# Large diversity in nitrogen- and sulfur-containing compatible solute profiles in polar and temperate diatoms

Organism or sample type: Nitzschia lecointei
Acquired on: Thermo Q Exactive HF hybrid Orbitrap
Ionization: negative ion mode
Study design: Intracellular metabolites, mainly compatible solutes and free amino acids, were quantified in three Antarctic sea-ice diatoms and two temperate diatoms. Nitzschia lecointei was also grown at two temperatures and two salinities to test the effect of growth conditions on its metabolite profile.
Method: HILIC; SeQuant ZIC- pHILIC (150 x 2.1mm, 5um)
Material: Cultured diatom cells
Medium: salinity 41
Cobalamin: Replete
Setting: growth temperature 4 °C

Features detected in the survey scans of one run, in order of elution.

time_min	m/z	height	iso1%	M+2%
2.42	107.024	1.7e5	-	-
2.42	138.066	1.7e5	-	-
2.42	141.055	1.5e5	-	-
2.42	189.113	1.4e5	-	-
2.42	118.040	1.3e5	-	-
2.42	159.067	1.2e5	-	-
2.44	91.029	5.2e5	-	-
2.44	135.044	2.8e5	-	-
2.44	136.051	2.1e5	-	-
2.44	163.062	2.1e5	-	-
2.44	133.051	1.9e5	-	-
2.44	325.185	1.9e5	-	-
2.44	171.067	1.7e5	-	-
2.44	111.055	1.6e5	-	-
2.44	383.208	1.5e5	-	-
2.44	96.008	1.4e5	-	-
2.45	148.051	2.0e5	-	-
2.47	173.082	1.1e5	-	-
2.49	227.461	2.1e5	-	-
2.50	183.102	3.1e5	-	-
2.50	213.074	2.9e5	-	-
2.50	499.255	1.6e5	-	-
2.50	155.071	1.4e5	-	-
2.52	157.086	2.5e5	-	-
2.53	73.028	1.8e5	-	-
2.55	167.087	1.7e5	-	-
2.56	61.027	3.1e5	-	-
2.58	132.056	6.4e5	-	-
2.58	130.040	4.3e5	-	-
2.58	121.051	3.7e5	-	-
2.58	116.933	3.6e5	-	-
2.58	149.096	2.8e5	-	-
2.58	211.097	2.6e5	-	-
2.58	159.067	1.9e5	-	-
2.58	227.201	1.5e5	-	-
2.58	269.140	1.2e5	-	-
2.59	193.087	6.2e5	-	-
2.59	173.118	4.8e5	-	-
2.59	515.250	2.2e5	-	-
2.61	215.129	2.6e5	-	-
2.62	60.973	1.6e5	-	-
2.64	193.066	1.7e5	-	-
2.64	134.894	1.1e5	-	-
2.65	60.957	3.1e5	-	-
2.65	443.193	2.0e5	-	-
2.67	171.024	1.3e5	-	-
2.67	61.008	1.2e5	-	-
2.67	146.024	1.1e5	-	-
2.67	125.060	1.1e5	-	-
2.69	74.990	6.9e5	-	-
2.69	82.040	6.3e5	-	-
2.69	140.010	5.6e5	-	-
2.69	312.171	5.4e5	-	-
2.69	65.013	3.4e5	-	-
2.69	61.004	2.9e5	-	-
2.69	65.997	2.7e5	-	-
2.69	92.021	2.7e5	-	-
2.69	136.051	2.7e5	-	-
2.69	531.245	2.6e5	-	-
2.69	227.459	2.3e5	-	-
2.69	133.051	2.2e5	-	-
2.69	163.062	2.2e5	-	-
2.69	397.187	2.2e5	-	-
2.69	307.156	2.0e5	-	-
2.69	110.035	1.7e5	-	-
2.69	95.024	1.5e5	-	-
2.69	169.086	1.4e5	-	-
2.70	159.102	6.9e5	-	-
2.70	178.027	6.9e5	-	-
2.70	129.055	6.3e5	-	-
2.70	60.967	5.9e5	-	-
2.70	143.071	2.3e5	-	-
2.70	367.213	1.8e5	-	-
2.70	187.097	1.8e5	-	-
2.70	115.039	1.7e5	-	-
2.70	185.082	1.7e5	-	-
2.70	101.023	1.5e5	-	-
2.70	381.193	1.5e5	-	-
2.70	72.008	1.2e5	-	-
2.70	383.209	1.2e5	-	-
2.70	206.163	9.3e4	-	-
2.72	85.028	6.0e5	-	-
2.72	87.044	4.5e5	-	-
2.72	281.108	2.2e5	-	-
2.72	133.991	1.4e5	-	-
2.73	74.993	3.4e5	-	-
2.73	61.017	2.8e5	-	-
2.73	123.901	1.9e5	-	-
2.76	68.013	2.8e5	-	-
2.76	164.035	1.8e5	-	-
2.76	80.011	1.6e5	-	-
2.76	72.992	9.5e4	-	-
2.78	61.115	5.7e5	-	-
2.78	60.869	4.8e5	-	-
2.78	90.970	1.3e5	-	-
2.79	339.904	3.9e5	-	-
2.79	100.985	2.0e5	-	-
2.79	117.018	1.0e5	-	-
2.79	87.008	9.4e4	-	-
2.81	337.906	6.8e5	-	-
2.81	60.967	6.7e5	-	-
2.81	60.980	3.9e5	-	-
2.81	194.905	2.6e5	-	-
2.81	213.074	2.3e5	-	-
2.83	140.965	1.1e5	-	-
2.86	128.034	1.4e5	-	-
2.87	325.185	1.6e5	-	-
2.90	61.027	3.3e5	-	-
2.90	61.009	1.5e5	-	-
2.90	60.975	1.4e5	-	-
2.94	60.947	3.6e5	-	-
2.95	123.901	1.6e5	-	-
2.97	65.013	5.6e5	-	-
2.97	145.051	5.3e5	-	-
2.97	118.040	4.2e5	-	-
2.97	171.067	4.0e5	-	-
2.97	147.067	3.5e5	-	-
2.97	121.051	3.5e5	-	-
2.97	157.051	3.4e5	-	-
2.97	133.051	3.3e5	-	-
2.97	186.078	3.1e5	-	-
2.97	148.051	2.7e5	-	-
2.97	159.067	2.6e5	-	-
2.97	96.056	2.0e5	-	-
2.97	137.035	1.5e5	-	-
2.97	88.039	1.1e5	-	-
2.97	72.008	1.1e5	-	-
2.97	188.093	9.4e4	-	-
2.97	97.040	8.8e4	-	-
2.98	167.057	1.0e5	-	-
2.98	172.957	8.7e4	-	-
3.00	60.967	6.6e5	-	-
3.00	107.043	2.9e5	-	-
3.00	96.008	1.4e5	-	-
3.01	114.019	1.7e5	-	-
3.03	75.008	5.7e5	-	-
3.03	114.935	5.6e5	-	-
3.03	61.017	5.2e5	-	-
3.03	239.140	1.2e5	-	-
3.04	61.005	2.7e5	-	-
3.07	283.629	8.0e4	-	-
3.12	60.974	1.7e5	-	-
3.12	61.010	1.7e5	-	-
3.13	81.045	6.6e5	-	-
3.13	133.051	6.5e5	-	-
3.13	110.035	6.3e5	-	-
3.13	123.055	6.3e5	-	-
3.13	82.029	6.0e5	-	-
3.13	134.035	5.8e5	-	-
3.13	124.051	5.7e5	-	-
3.13	148.051	5.4e5	-	-
3.13	130.040	5.4e5	-	-
3.13	111.055	5.3e5	-	-
3.13	118.040	5.0e5	-	-
3.13	138.066	4.8e5	-	-
3.13	171.067	4.7e5	-	-
3.13	186.078	4.5e5	-	-
3.13	95.024	4.5e5	-	-
3.13	121.040	4.2e5	-	-
3.13	107.024	4.1e5	-	-
3.13	99.019	3.9e5	-	-
3.13	227.456	2.1e5	-	-
3.13	100.039	1.0e5	-	-
3.13	168.050	8.1e4	-	-
3.15	76.969	6.7e5	-	-
3.21	134.046	5.3e5	-	-
3.21	109.941	1.2e5	-	-
3.24	114.935	7.0e5	-	-
3.24	89.023	1.5e5	-	-
3.24	115.003	1.1e5	-	-
3.24	129.055	1.1e5	-	-
3.26	214.081	2.7e5	-	-
3.29	61.027	3.1e5	-	-
3.29	227.201	1.7e5	-	-
3.30	61.998	1.9e5	-	-
3.33	137.035	9.3e4	-	-
3.35	84.950	5.4e5	-	-
3.37	60.957	2.4e5	-	-
3.38	227.453	2.0e5	-	-
3.40	123.901	1.3e5	-	-
3.40	138.019	1.0e5	-	-
3.41	167.931	2.1e5	-	-
3.41	186.078	1.4e5	-	-
3.43	61.027	3.0e5	-	-
3.44	114.935	6.2e5	-	-
3.44	130.040	3.8e5	-	-
3.44	105.045	2.5e5	-	-
3.44	133.051	2.5e5	-	-
3.44	163.062	2.1e5	-	-
3.44	60.973	1.7e5	-	-
3.44	148.051	1.6e5	-	-
3.44	96.056	9.6e4	-	-
3.46	60.975	1.3e5	-	-
3.49	146.024	1.5e5	-	-
3.49	89.023	1.3e5	-	-
3.50	109.941	1.8e5	-	-
3.50	128.034	1.5e5	-	-
3.52	65.997	1.7e5	-	-
3.52	215.092	9.6e4	-	-
3.53	136.051	2.0e5	-	-
3.53	68.013	1.8e5	-	-
3.53	227.201	1.6e5	-	-
3.53	125.035	1.2e5	-	-
3.55	114.935	5.7e5	-	-
3.56	131.035	2.0e5	-	-
3.56	150.066	1.6e5	-	-
3.56	159.066	1.1e5	-	-
3.58	157.015	5.5e5	-	-
3.58	137.035	1.1e5	-	-
3.60	96.008	1.5e5	-	-
3.60	114.019	1.4e5	-	-
3.60	239.140	1.3e5	-	-
3.61	61.115	5.5e5	-	-
3.61	60.957	2.6e5	-	-
3.61	172.957	1.3e5	-	-
3.63	128.034	1.4e5	-	-
3.63	117.018	1.3e5	-	-
3.64	114.935	5.1e5	-	-
3.64	167.057	9.7e4	-	-
3.66	92.049	1.9e5	-	-
3.67	235.122	1.2e5	-	-
3.67	168.049	1.2e5	-	-
3.69	122.024	4.2e5	-	-
3.69	171.011	4.0e5	-	-
3.69	60.974	1.4e5	-	-
3.70	87.008	3.4e5	-	-
3.70	256.237	3.1e5	-	-
3.70	80.011	1.3e5	-	-
3.73	61.027	3.1e5	-	-
3.73	210.059	3.0e5	-	-
3.73	249.970	2.9e5	-	-
3.73	165.078	2.3e5	-	-
3.73	61.010	1.7e5	-	-
3.75	214.081	3.1e5	-	-
3.77	105.045	6.6e5	-	-
3.77	118.040	6.2e5	-	-
3.77	121.051	6.2e5	-	-
3.77	171.067	5.0e5	-	-
3.77	133.051	4.6e5	-	-
3.77	159.067	3.2e5	-	-
3.77	150.066	3.1e5	-	-
3.78	171.102	1.4e5	-	-
3.78	129.055	1.2e5	-	-
3.80	205.159	6.3e5	-	-
3.80	145.051	6.3e5	-	-
3.80	61.017	5.2e5	-	-
3.80	136.051	4.6e5	-	-
3.80	82.029	4.6e5	-	-
3.80	68.013	4.6e5	-	-
3.80	134.035	4.0e5	-	-
3.80	123.055	4.0e5	-	-
3.80	110.035	3.5e5	-	-
3.80	148.051	3.3e5	-	-
3.80	111.055	3.2e5	-	-
3.80	163.062	3.2e5	-	-
3.80	138.066	3.0e5	-	-
3.80	65.997	3.0e5	-	-
3.80	95.024	2.8e5	-	-
3.80	124.051	2.7e5	-	-
3.80	108.056	2.3e5	-	-
3.80	122.035	2.1e5	-	-
3.80	97.040	2.0e5	-	-
3.80	99.019	1.9e5	-	-
3.80	200.094	1.4e5	-	-
3.81	61.017	4.6e5	-	-
3.81	81.045	3.3e5	-	-
3.83	194.076	1.3e5	-	-
3.83	283.637	1.1e5	-	-
3.84	114.935	6.3e5	-	-
3.84	60.869	5.6e5	-	-
3.84	146.024	1.3e5	-	-
3.86	60.978	2.6e5	-	-
3.87	227.201	1.6e5	-	-
3.89	231.943	1.8e5	-	-
3.89	107.043	1.3e5	-	-
3.90	118.040	1.6e5	-	-
3.92	250.892	3.5e5	-	-
3.92	211.953	2.1e5	-	-
3.92	88.003	1.5e5	-	-
3.93	161.913	5.3e5	-	-
3.93	96.976	2.4e5	-	-
3.95	225.926	1.8e5	-	-
3.97	62.984	4.4e5	-	-
4.00	61.978	2.1e5	-	-
4.01	227.451	2.3e5	-	-
4.01	273.077	1.9e5	-	-
4.01	115.920	1.7e5	-	-
4.03	60.957	2.8e5	-	-
4.06	194.076	1.3e5	-	-
4.06	146.024	1.1e5	-	-
4.07	61.998	1.9e5	-	-
4.09	61.017	6.9e5	-	-
4.09	325.185	2.0e5	-	-
4.09	101.060	1.5e5	-	-
4.10	61.018	4.9e5	-	-
4.10	60.974	1.8e5	-	-
4.12	61.027	3.1e5	-	-
4.12	115.039	2.4e5	-	-
4.12	227.454	1.7e5	-	-
4.15	71.013	5.4e5	-	-
4.15	61.005	1.9e5	-	-
4.17	249.055	2.6e5	-	-
4.17	96.008	1.0e5	-	-
4.18	199.170	1.7e5	-	-
4.20	73.028	2.9e5	-	-
4.20	129.055	1.3e5	-	-
4.21	132.056	7.1e5	-	-
4.21	92.024	6.2e5	-	-
4.21	65.013	6.1e5	-	-
4.21	114.935	5.3e5	-	-
4.21	81.045	4.8e5	-	-
4.21	145.051	4.7e5	-	-
4.21	60.869	4.5e5	-	-
4.21	68.013	4.0e5	-	-
4.21	130.040	3.5e5	-	-
4.21	110.035	3.4e5	-	-
4.21	163.062	3.2e5	-	-
4.21	122.035	2.8e5	-	-
4.21	95.024	2.8e5	-	-
4.21	111.055	2.7e5	-	-
4.21	118.040	2.6e5	-	-
4.21	150.066	2.5e5	-	-
4.21	123.055	2.4e5	-	-
4.21	336.328	1.2e5	-	-
4.23	82.029	3.1e5	-	-
4.27	187.108	1.0e5	-	-
4.29	180.093	3.7e5	-	-
4.29	128.034	1.1e5	-	-
4.29	283.637	8.9e4	-	-
4.31	60.967	4.0e5	-	-
4.31	88.003	1.4e5	-	-
4.32	114.935	4.8e5	-	-
4.32	61.998	2.3e5	-	-
4.34	134.035	3.0e5	-	-
4.35	65.013	6.9e5	-	-
4.35	92.024	6.4e5	-	-
4.35	120.056	6.2e5	-	-
4.35	105.045	4.8e5	-	-
4.35	136.051	4.3e5	-	-
4.35	121.051	3.7e5	-	-
4.35	148.051	3.6e5	-	-
4.35	163.062	3.0e5	-	-
4.35	186.078	2.6e5	-	-
4.35	107.024	2.5e5	-	-
4.35	159.067	2.3e5	-	-
4.35	65.997	2.2e5	-	-
4.35	171.067	2.1e5	-	-
4.35	118.040	2.0e5	-	-
4.35	124.051	1.7e5	-	-
4.35	72.992	1.6e5	-	-
4.35	167.057	1.3e5	-	-
4.37	178.081	1.8e5	-	-
4.38	213.074	2.2e5	-	-
4.38	135.097	1.2e5	-	-
4.40	114.935	4.5e5	-	-
4.40	100.984	1.6e5	-	-
4.40	129.055	1.0e5	-	-
4.43	146.024	1.1e5	-	-
4.43	87.008	9.8e4	-	-
4.46	60.967	6.3e5	-	-
4.48	114.935	5.5e5	-	-
4.48	112.998	1.4e5	-	-
4.52	115.003	7.7e4	-	-
4.54	180.090	2.2e5	-	-
4.54	84.008	1.8e5	-	-
4.54	96.008	1.3e5	-	-
4.55	95.983	1.2e5	-	-
4.57	79.956	2.2e5	-	-
4.60	74.993	1.8e5	-	-
4.62	114.935	4.9e5	-	-
4.62	293.177	9.1e4	-	-
4.63	60.869	4.4e5	-	-
4.63	61.027	2.4e5	-	-
4.63	164.035	1.5e5	-	-
4.63	165.019	1.3e5	-	-
4.63	124.051	1.3e5	-	-
4.63	179.958	1.1e5	-	-
4.63	101.023	8.7e4	-	-
4.65	172.957	1.0e5	-	-
4.66	129.055	8.2e4	-	-
4.69	61.027	3.3e5	-	-
4.69	61.018	2.5e5	-	-
4.74	227.448	2.1e5	-	-
4.74	239.140	1.0e5	-	-
4.74	87.008	9.2e4	-	-
4.75	199.170	1.8e5	-	-
4.75	123.901	1.0e5	-	-
4.77	61.036	2.9e5	-	-
4.83	95.983	1.0e5	-	-
4.85	114.019	1.8e5	-	-
4.86	100.985	1.6e5	-	-
4.86	96.008	1.3e5	-	-
4.88	95.979	4.0e5	-	-
4.89	99.019	2.1e5	-	-
4.91	213.074	2.8e5	-	-
4.91	117.928	1.5e5	-	-
4.91	74.993	1.4e5	-	-
4.92	92.024	5.9e5	-	-
4.92	132.056	5.5e5	-	-
4.92	309.113	4.3e5	-	-
